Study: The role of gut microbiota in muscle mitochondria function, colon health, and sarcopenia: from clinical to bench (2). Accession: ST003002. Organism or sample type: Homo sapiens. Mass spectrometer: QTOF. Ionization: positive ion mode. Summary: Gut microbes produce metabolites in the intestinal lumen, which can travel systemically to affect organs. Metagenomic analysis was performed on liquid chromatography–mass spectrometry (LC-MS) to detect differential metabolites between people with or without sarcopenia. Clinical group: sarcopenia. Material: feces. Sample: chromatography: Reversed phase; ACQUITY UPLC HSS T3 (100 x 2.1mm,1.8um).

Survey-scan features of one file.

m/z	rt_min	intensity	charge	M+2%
571.281	7.42	1.3e5	1	3
286.145	7.43	8.2e5	1	1
201.055	7.43	1.5e4	1	-
115.054	7.44	2.0e3	-	-
290.139	7.45	2.3e3	-	-
350.123	7.53	6.8e3	1	-
625.358	7.54	2.2e3	1	-
398.242	7.57	5.0e4	1	2
773.492	7.57	9.2e3	1	6
393.287	7.58	1.0e5	1	2
376.260	7.58	3.8e4	1	2
227.126	7.59	2.8e3	-	-
605.261	7.61	3.6e3	1	-
290.175	7.61	2.2e3	-	-
308.126	7.62	4.3e4	1	1
571.281	7.63	1.8e5	1	3
593.262	7.63	4.2e4	1	4
698.401	7.65	6.4e3	1	8
803.543	7.65	5.9e4	1	7
888.519	7.65	7.0e3	1	11
391.284	7.66	2.2e4	1	-
413.266	7.66	1.4e4	1	3
798.586	7.66	3.5e3	1	-
373.274	7.66	3.3e3	1	-
583.280	7.67	1.3e4	1	5
710.401	7.67	4.2e3	1	-
298.144	7.68	3.4e4	1	1
320.125	7.68	3.9e3	1	-
595.279	7.68	2.4e3	1	-
587.311	7.69	4.6e3	1	-
599.311	7.69	2.7e3	1	-
324.157	7.70	6.4e3	1	-
603.341	7.70	2.0e3	1	-
302.175	7.70	2.8e4	1	1
415.212	7.73	8.3e4	1	2
437.194	7.73	6.5e4	1	2
432.239	7.73	5.0e4	1	2
453.167	7.73	1.0e4	1	6
119.085	7.73	4.9e3	1	-
851.396	7.73	2.9e3	1	-
298.144	7.82	2.8e4	1	2
320.125	7.82	2.0e3	1	-
379.282	7.87	3.0e3	1	-
391.246	7.90	4.6e3	1	-
185.115	7.90	2.3e3	-	-
98.975	7.91	7.6e3	1	-
227.126	7.91	4.2e3	-	-
140.002	7.91	2.0e3	-	-
415.211	7.95	4.8e3	1	-
437.193	7.96	3.3e3	1	-
440.276	7.99	2.8e3	1	-
435.272	8.01	1.4e4	1	-
430.316	8.01	3.1e3	1	-
314.176	8.06	1.9e5	1	1
399.264	8.06	3.4e3	1	-
131.049	8.06	2.6e3	-	-
627.343	8.07	1.2e5	1	4
649.324	8.07	2.7e4	1	4
352.131	8.07	2.1e3	1	-
103.054	8.07	2.0e3	-	-
336.158	8.08	9.5e4	1	1
625.327	8.09	2.8e4	1	-
645.295	8.10	2.2e5	1	19
1019.427	8.10	6.2e3	1	45
1035.405	8.10	3.1e3	1	32
334.142	8.11	8.8e4	1	-
86.096	8.13	2.6e3	-	-
169.065	8.13	2.4e3	-	-
312.161	8.14	4.4e5	1	-
227.070	8.14	9.3e3	1	-
623.312	8.14	7.1e4	1	-
376.139	8.14	2.9e4	1	3
397.248	8.14	4.0e3	1	-
328.154	8.14	3.8e3	1	-
141.069	8.14	2.7e3	1	-
112.075	8.14	2.5e3	-	-
440.277	8.15	8.1e3	1	-
462.258	8.15	2.4e3	1	-
435.272	8.19	5.0e3	1	-
637.327	8.19	9.0e3	1	21
659.308	8.19	2.7e3	1	29
326.176	8.20	4.6e4	1	1
348.157	8.20	4.8e3	1	-
651.341	8.20	3.2e3	1	-
330.337	8.22	1.7e4	1	-
286.144	8.22	9.1e3	1	-
227.126	8.23	3.4e3	1	-
374.363	8.24	7.5e3	1	-
451.266	8.24	2.8e3	1	-
312.160	8.27	3.1e5	1	1
227.070	8.27	6.4e3	1	-
646.297	8.28	2.2e4	-	-
431.255	8.29	8.7e3	1	-
823.545	8.29	6.7e3	1	14
807.575	8.30	1.8e5	1	7
785.593	8.30	1.0e5	1	7
357.279	8.30	1.9e4	1	2
415.282	8.30	5.8e3	1	-
413.266	8.33	2.7e3	1	-
420.341	8.34	3.0e3	1	-
